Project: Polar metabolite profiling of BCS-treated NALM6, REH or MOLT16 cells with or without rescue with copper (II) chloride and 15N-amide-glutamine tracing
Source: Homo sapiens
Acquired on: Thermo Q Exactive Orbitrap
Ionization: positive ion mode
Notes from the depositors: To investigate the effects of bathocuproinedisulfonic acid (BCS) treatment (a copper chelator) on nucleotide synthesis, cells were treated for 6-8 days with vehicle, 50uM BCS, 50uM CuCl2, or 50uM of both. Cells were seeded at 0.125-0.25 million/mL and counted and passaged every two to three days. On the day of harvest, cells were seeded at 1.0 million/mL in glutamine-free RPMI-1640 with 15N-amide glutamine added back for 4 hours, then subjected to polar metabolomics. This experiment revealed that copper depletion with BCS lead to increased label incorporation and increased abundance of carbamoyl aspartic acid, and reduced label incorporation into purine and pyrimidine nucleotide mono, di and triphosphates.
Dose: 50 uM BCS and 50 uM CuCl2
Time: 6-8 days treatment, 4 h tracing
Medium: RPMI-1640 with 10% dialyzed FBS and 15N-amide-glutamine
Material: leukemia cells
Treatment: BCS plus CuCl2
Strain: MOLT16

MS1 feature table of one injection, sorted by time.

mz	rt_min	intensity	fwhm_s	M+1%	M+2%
333.092	8.46	7.0e5	28	-	-
381.053	8.46	5.3e5	13	-	-
358.054	8.46	2.7e5	15	-	-
124.087	8.46	2.6e5	134	-	-
322.105	8.46	2.1e5	9	-	-
192.065	8.46	2.0e5	19	-	-
249.060	8.46	1.6e5	10	-	-
382.108	8.46	1.5e5	20	-	-
399.086	8.48	5.5e5	23	-	-
463.119	8.48	4.5e5	17	-	-
140.034	8.48	4.5e5	20	-	-
216.087	8.48	3.8e5	28	-	-
397.072	8.48	3.3e5	13	-	-
291.081	8.48	3.0e5	25	-	-
214.083	8.48	2.2e5	28	-	-
230.006	8.48	2.1e5	15	-	-
408.132	8.48	1.7e5	16	-	-
527.117	8.48	1.6e5	6	-	-
262.091	8.51	8.8e5	77	-	-
192.058	8.51	8.2e5	25	-	-
204.050	8.51	6.0e5	20	-	-
261.071	8.51	5.8e5	22	-	-
206.102	8.51	5.2e5	25	-	-
223.092	8.51	4.9e5	23	-	-
239.139	8.51	4.8e5	28	-	-
195.062	8.51	4.3e5	57	-	-
285.071	8.51	4.3e5	26	-	-
193.048	8.51	4.1e5	23	-	-
410.082	8.51	3.5e5	13	-	-
241.082	8.51	3.1e5	26	-	-
160.024	8.51	2.8e5	19	-	-
380.117	8.51	1.8e5	23	-	-
513.120	8.51	1.7e5	15	-	-
349.075	8.51	1.6e5	12	-	-
212.104	8.51	1.5e5	12	-	-
525.147	8.51	1.4e5	12	-	-
288.070	8.53	8.3e5	17	-	-
258.060	8.53	7.1e5	60	-	-
302.097	8.53	6.3e5	15	-	-
204.087	8.53	6.0e5	74	-	-
291.051	8.53	5.0e5	12	-	-
336.072	8.53	4.2e5	22	-	-
183.077	8.53	3.8e5	19	-	-
234.061	8.53	3.7e5	26	-	-
234.076	8.53	3.3e5	10	-	-
405.113	8.53	3.2e5	66	-	-
147.040	8.53	3.1e5	10	-	-
280.102	8.53	3.1e5	58	-	-
335.107	8.53	3.0e5	28	-	-
232.093	8.53	2.8e5	32	-	-
320.096	8.53	2.5e5	28	-	-
200.056	8.53	2.5e5	38	-	-
270.060	8.53	2.4e5	16	-	-
313.033	8.53	2.4e5	10	-	-
178.035	8.53	2.2e5	31	-	-
346.086	8.53	2.1e5	16	-	-
663.452	8.53	2.0e5	72	-	-
272.087	8.53	2.0e5	39	-	-
372.138	8.53	2.0e5	19	-	-
401.213	8.53	1.9e5	26	-	-
362.107	8.53	1.9e5	57	-	-
124.039	8.53	1.6e5	69	-	-
172.024	8.53	1.6e5	22	-	-
143.034	8.53	1.5e5	20	-	-
198.186	8.53	1.3e5	17	-	-
208.082	8.56	8.6e5	25	-	-
246.060	8.56	7.6e5	17	-	-
292.113	8.56	7.6e5	20	-	-
146.045	8.56	7.2e5	22	-	-
265.102	8.56	6.8e5	22	-	-
227.066	8.56	6.6e5	32	-	-
128.034	8.56	5.0e5	28	-	-
337.030	8.56	4.6e5	10	-	-
176.056	8.56	4.1e5	25	-	-
308.077	8.56	4.1e5	9	-	-
364.097	8.56	4.1e5	36	-	-
346.123	8.56	3.8e5	15	-	-
357.072	8.56	3.0e5	10	-	-
324.091	8.56	3.0e5	22	-	-
186.040	8.56	2.8e5	16	-	-
354.101	8.56	2.7e5	20	-	-
292.065	8.56	2.6e5	25	-	-
256.263	8.56	2.5e5	22	-	-
314.084	8.56	2.3e5	7	-	-
537.102	8.56	2.3e5	7	-	-
341.027	8.56	2.3e5	7	-	-
373.122	8.56	2.3e5	33	-	-
345.102	8.56	2.2e5	10	-	-
378.101	8.56	2.2e5	35	-	-
167.034	8.56	2.1e5	38	-	-
454.118	8.56	2.1e5	35	-	-
279.058	8.56	2.0e5	20	-	-
222.061	8.56	1.9e5	15	-	-
267.118	8.56	1.8e5	28	-	-
138.019	8.56	1.7e5	19	-	-
229.043	8.56	1.6e5	6	-	-
433.091	8.56	1.6e5	23	-	-
346.056	8.58	7.0e5	10	-	-
318.080	8.58	6.5e5	17	-	-
316.063	8.58	6.4e5	15	-	-
